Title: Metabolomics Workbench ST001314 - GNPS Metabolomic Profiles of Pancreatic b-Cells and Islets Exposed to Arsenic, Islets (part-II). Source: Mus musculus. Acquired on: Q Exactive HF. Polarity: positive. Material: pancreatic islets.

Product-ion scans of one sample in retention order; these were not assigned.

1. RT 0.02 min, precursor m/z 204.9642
productMz 84.960 intensity 31
productMz 98.987 intensity 13
productMz 116.997 intensity 7
productMz 121.101 intensity 7
productMz 135.008 intensity 5
productMz 144.993 intensity 18
productMz 158.998 intensity 10
productMz 163.003 intensity 37
productMz 164.039 intensity 6
productMz 172.945 intensity 8
productMz 172.986 intensity 7
productMz 175.001 intensity 8
productMz 176.980 intensity 9
productMz 177.009 intensity 7
productMz 177.959 intensity 13
productMz 186.933 intensity 8
productMz 186.966 intensity 6
productMz 186.999 intensity 9
productMz 190.956 intensity 9
productMz 190.996 intensity 100
productMz 191.973 intensity 9
productMz 192.966 intensity 8

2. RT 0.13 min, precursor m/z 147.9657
productMz 78.996 intensity 2
productMz 84.960 intensity 100
productMz 88.952 intensity 2
productMz 97.007 intensity 4
productMz 102.970 intensity 18
productMz 103.939 intensity 4
productMz 106.992 intensity 6
productMz 111.023 intensity 12
productMz 120.980 intensity 3
productMz 121.027 intensity 8
productMz 121.950 intensity 4
productMz 125.002 intensity 9
productMz 130.028 intensity 2
productMz 139.018 intensity 3

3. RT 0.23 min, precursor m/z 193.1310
productMz 72.937 intensity 17
productMz 84.959 intensity 62
productMz 90.948 intensity 26
productMz 100.991 intensity 50
productMz 116.976 intensity 40
productMz 128.986 intensity 20
productMz 132.971 intensity 81
productMz 135.045 intensity 62
productMz 146.968 intensity 46
productMz 146.997 intensity 46
productMz 147.967 intensity 26
productMz 148.964 intensity 22
productMz 150.980 intensity 29
productMz 160.965 intensity 37
productMz 164.981 intensity 75
productMz 165.008 intensity 100
productMz 165.977 intensity 17
productMz 174.991 intensity 44
productMz 178.959 intensity 62
productMz 179.956 intensity 20
productMz 183.018 intensity 38
productMz 193.127 intensity 48

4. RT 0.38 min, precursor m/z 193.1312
productMz 84.960 intensity 66
productMz 90.948 intensity 20
productMz 100.990 intensity 41
productMz 116.977 intensity 39
productMz 118.942 intensity 18
productMz 128.987 intensity 20
productMz 132.971 intensity 86
productMz 135.044 intensity 100
productMz 145.962 intensity 20
productMz 146.969 intensity 38
productMz 146.996 intensity 47
productMz 147.966 intensity 28
productMz 148.964 intensity 22
productMz 150.979 intensity 32
productMz 160.968 intensity 44
productMz 164.981 intensity 73
productMz 165.008 intensity 95
productMz 165.978 intensity 16
productMz 174.993 intensity 40
productMz 178.959 intensity 67
productMz 179.958 intensity 24
productMz 183.018 intensity 32

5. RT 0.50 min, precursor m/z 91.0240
productMz 58.998 intensity 4
productMz 59.940 intensity 3
productMz 72.937 intensity 100
productMz 77.008 intensity 4

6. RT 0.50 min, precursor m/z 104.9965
productMz 68.982 intensity 100
productMz 69.983 intensity 6
productMz 86.993 intensity 70
productMz 87.994 intensity 5

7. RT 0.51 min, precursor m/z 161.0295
productMz 84.944 intensity 13
productMz 84.960 intensity 15
productMz 86.993 intensity 7
productMz 88.952 intensity 5
productMz 92.949 intensity 7
productMz 98.959 intensity 69
productMz 99.960 intensity 6
productMz 100.939 intensity 8
productMz 101.020 intensity 15
productMz 105.003 intensity 11
productMz 116.967 intensity 6
productMz 119.031 intensity 46
productMz 129.015 intensity 13
productMz 132.977 intensity 9
productMz 133.034 intensity 14
productMz 137.041 intensity 20
productMz 142.949 intensity 11
productMz 146.994 intensity 11
productMz 147.026 intensity 100
productMz 148.026 intensity 5
productMz 159.015 intensity 12
productMz 161.032 intensity 9

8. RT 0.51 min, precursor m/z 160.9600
productMz 72.081 intensity 5
productMz 84.944 intensity 15
productMz 84.960 intensity 11
productMz 86.993 intensity 7
productMz 92.950 intensity 10
productMz 98.959 intensity 83
productMz 99.960 intensity 5
productMz 100.938 intensity 8
productMz 101.020 intensity 16
productMz 105.003 intensity 13
productMz 116.968 intensity 5
productMz 119.031 intensity 44
productMz 128.934 intensity 5
productMz 129.015 intensity 12
productMz 132.977 intensity 8
productMz 133.034 intensity 12
productMz 137.042 intensity 19
productMz 142.950 intensity 11
productMz 146.993 intensity 12
productMz 147.025 intensity 100
productMz 159.015 intensity 11
productMz 160.959 intensity 18

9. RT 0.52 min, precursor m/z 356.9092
productMz 90.977 intensity 99
productMz 220.934 intensity 100
productMz 288.922 intensity 54

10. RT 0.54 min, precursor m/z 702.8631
productMz 90.977 intensity 43
productMz 158.964 intensity 47
productMz 226.951 intensity 100
productMz 294.938 intensity 7
productMz 362.926 intensity 28
productMz 430.913 intensity 11

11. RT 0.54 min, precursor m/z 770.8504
productMz 90.977 intensity 38
productMz 158.964 intensity 45
productMz 226.951 intensity 100
productMz 294.938 intensity 5
productMz 362.926 intensity 27
productMz 430.913 intensity 18
productMz 498.901 intensity 2

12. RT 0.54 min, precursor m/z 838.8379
productMz 90.977 intensity 35
productMz 158.964 intensity 47
productMz 226.951 intensity 100
productMz 294.939 intensity 6
productMz 362.926 intensity 31
productMz 430.913 intensity 30
productMz 498.901 intensity 6
productMz 566.887 intensity 2

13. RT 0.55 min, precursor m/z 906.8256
productMz 90.977 intensity 35
productMz 158.964 intensity 46
productMz 226.951 intensity 100
productMz 227.955 intensity 2
productMz 294.939 intensity 5
productMz 362.926 intensity 29
productMz 430.913 intensity 29
productMz 498.901 intensity 7
productMz 566.887 intensity 4

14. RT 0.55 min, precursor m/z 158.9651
productMz 90.977 intensity 100
productMz 91.980 intensity 86
productMz 92.981 intensity 16

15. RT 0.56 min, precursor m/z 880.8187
productMz 80.948 intensity 5
productMz 82.945 intensity 4
productMz 90.977 intensity 59
productMz 96.921 intensity 3
productMz 106.951 intensity 18
productMz 158.964 intensity 57
productMz 174.938 intensity 13
productMz 200.953 intensity 3
productMz 216.922 intensity 11
productMz 218.919 intensity 8
productMz 226.951 intensity 100
productMz 242.925 intensity 34
productMz 294.936 intensity 5
productMz 310.912 intensity 3
productMz 322.887 intensity 5
productMz 352.899 intensity 3
productMz 362.926 intensity 20
productMz 378.897 intensity 7
productMz 430.914 intensity 17
productMz 446.885 intensity 5
productMz 498.905 intensity 4
productMz 566.888 intensity 4

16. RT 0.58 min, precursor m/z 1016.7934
productMz 219.809 intensity 4
productMz 261.090 intensity 14
productMz 277.061 intensity 3
productMz 283.069 intensity 100
productMz 283.125 intensity 2
productMz 284.071 intensity 11
productMz 285.065 intensity 4
productMz 299.044 intensity 24
productMz 417.076 intensity 5
productMz 543.151 intensity 5
productMz 665.431 intensity 3

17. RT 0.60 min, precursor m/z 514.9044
productMz 104.106 intensity 2
productMz 164.927 intensity 4
productMz 206.055 intensity 4
productMz 217.019 intensity 6
productMz 261.088 intensity 5
productMz 277.059 intensity 100
productMz 282.998 intensity 3
productMz 283.069 intensity 83
productMz 284.070 intensity 5
productMz 295.063 intensity 22
productMz 304.835 intensity 2
productMz 417.242 intensity 4

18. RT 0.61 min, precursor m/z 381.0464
productMz 164.930 intensity 29
productMz 261.087 intensity 43
productMz 262.092 intensity 2
productMz 283.069 intensity 100
productMz 284.072 intensity 5

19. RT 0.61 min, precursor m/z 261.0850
productMz 80.948 intensity 11
productMz 82.945 intensity 18
productMz 86.031 intensity 4
productMz 98.984 intensity 15
productMz 128.043 intensity 3
productMz 142.948 intensity 19
productMz 157.133 intensity 5
productMz 158.136 intensity 21
productMz 164.929 intensity 100
productMz 244.895 intensity 10

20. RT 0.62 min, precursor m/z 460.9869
productMz 164.930 intensity 27
productMz 280.846 intensity 2
productMz 283.069 intensity 100
productMz 284.074 intensity 5
productMz 416.670 intensity 2
productMz 425.010 intensity 16

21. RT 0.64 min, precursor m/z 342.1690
productMz 80.948 intensity 2
productMz 85.028 intensity 4
productMz 87.044 intensity 4
productMz 103.061 intensity 6
productMz 104.071 intensity 16
productMz 104.107 intensity 4
productMz 131.117 intensity 3
productMz 145.049 intensity 3
productMz 164.930 intensity 89
productMz 186.912 intensity 14
productMz 204.922 intensity 3
productMz 222.030 intensity 3
productMz 239.106 intensity 100
productMz 240.107 intensity 11
productMz 246.869 intensity 3
productMz 266.877 intensity 5
productMz 283.069 intensity 61
productMz 284.072 intensity 33
productMz 284.887 intensity 9
productMz 285.068 intensity 11
productMz 288.859 intensity 33
productMz 306.865 intensity 40

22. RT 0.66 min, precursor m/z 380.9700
productMz 80.948 intensity 9
productMz 82.945 intensity 11
productMz 142.948 intensity 5
productMz 164.930 intensity 100
productMz 180.901 intensity 4
productMz 200.860 intensity 3
productMz 200.907 intensity 3
productMz 203.053 intensity 6
productMz 261.087 intensity 85
productMz 283.069 intensity 90
productMz 306.870 intensity 2
productMz 322.833 intensity 4

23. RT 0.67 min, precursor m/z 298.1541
productMz 60.056 intensity 100
productMz 61.011 intensity 2
productMz 80.948 intensity 3
productMz 96.922 intensity 3
productMz 136.062 intensity 46
productMz 152.032 intensity 4
productMz 152.960 intensity 6
productMz 161.074 intensity 3
productMz 164.925 intensity 39
productMz 169.059 intensity 6
productMz 169.981 intensity 3
productMz 180.898 intensity 33
productMz 182.891 intensity 4
productMz 199.992 intensity 3
productMz 239.106 intensity 19
productMz 240.027 intensity 6
productMz 240.850 intensity 4
productMz 240.906 intensity 4
productMz 255.038 intensity 23
productMz 256.864 intensity 5
productMz 258.860 intensity 3

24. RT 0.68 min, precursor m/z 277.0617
productMz 80.947 intensity 29
productMz 82.944 intensity 15
productMz 96.922 intensity 58
productMz 98.918 intensity 21
productMz 128.094 intensity 9
productMz 130.976 intensity 19
productMz 142.947 intensity 12
productMz 147.110 intensity 28
productMz 155.117 intensity 9
productMz 156.933 intensity 15
productMz 157.133 intensity 100
productMz 164.923 intensity 26
productMz 169.093 intensity 32
productMz 180.905 intensity 46
productMz 200.030 intensity 10
productMz 216.953 intensity 8
productMz 233.055 intensity 16
productMz 234.880 intensity 19
productMz 235.169 intensity 19
productMz 242.082 intensity 9
productMz 256.861 intensity 12

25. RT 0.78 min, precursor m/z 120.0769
productMz 58.065 intensity 2
productMz 61.040 intensity 13
productMz 84.960 intensity 100
productMz 97.007 intensity 3
productMz 102.091 intensity 6
productMz 102.970 intensity 18
productMz 111.023 intensity 4

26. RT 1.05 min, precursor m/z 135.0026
productMz 84.960 intensity 100
productMz 87.099 intensity 11
productMz 102.971 intensity 7

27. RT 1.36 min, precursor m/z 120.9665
productMz 53.060 intensity 2
productMz 84.960 intensity 100
productMz 93.044 intensity 15
productMz 102.970 intensity 5

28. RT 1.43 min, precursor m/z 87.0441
productMz 62.006 intensity 5
productMz 69.033 intensity 7
productMz 69.070 intensity 13
productMz 70.065 intensity 13
productMz 71.012 intensity 16
productMz 74.106 intensity 7
productMz 87.044 intensity 100

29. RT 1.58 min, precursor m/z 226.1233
productMz 90.977 intensity 8
productMz 134.090 intensity 19
productMz 135.096 intensity 8
productMz 136.070 intensity 10
productMz 137.075 intensity 4
productMz 161.101 intensity 8
productMz 162.084 intensity 36
productMz 162.107 intensity 4
productMz 163.091 intensity 15
productMz 179.111 intensity 51
productMz 180.118 intensity 100
productMz 181.122 intensity 4
productMz 181.917 intensity 4
productMz 190.079 intensity 3
productMz 199.005 intensity 5
productMz 199.925 intensity 3
productMz 208.114 intensity 3
productMz 208.959 intensity 7
productMz 209.095 intensity 3
productMz 212.963 intensity 9
productMz 217.937 intensity 3
productMz 226.123 intensity 36

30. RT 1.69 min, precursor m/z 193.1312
productMz 56.965 intensity 17
productMz 84.960 intensity 68
productMz 90.948 intensity 21
productMz 100.991 intensity 36
productMz 116.976 intensity 34
productMz 128.986 intensity 23
productMz 132.971 intensity 75
productMz 135.044 intensity 100
productMz 136.953 intensity 14
productMz 146.968 intensity 39
productMz 146.996 intensity 44
productMz 147.967 intensity 14
productMz 148.963 intensity 16
productMz 150.978 intensity 30
productMz 160.966 intensity 39
productMz 164.980 intensity 55
productMz 165.007 intensity 89
productMz 174.991 intensity 34
productMz 175.029 intensity 22
productMz 178.959 intensity 60
productMz 179.955 intensity 15
productMz 183.017 intensity 31
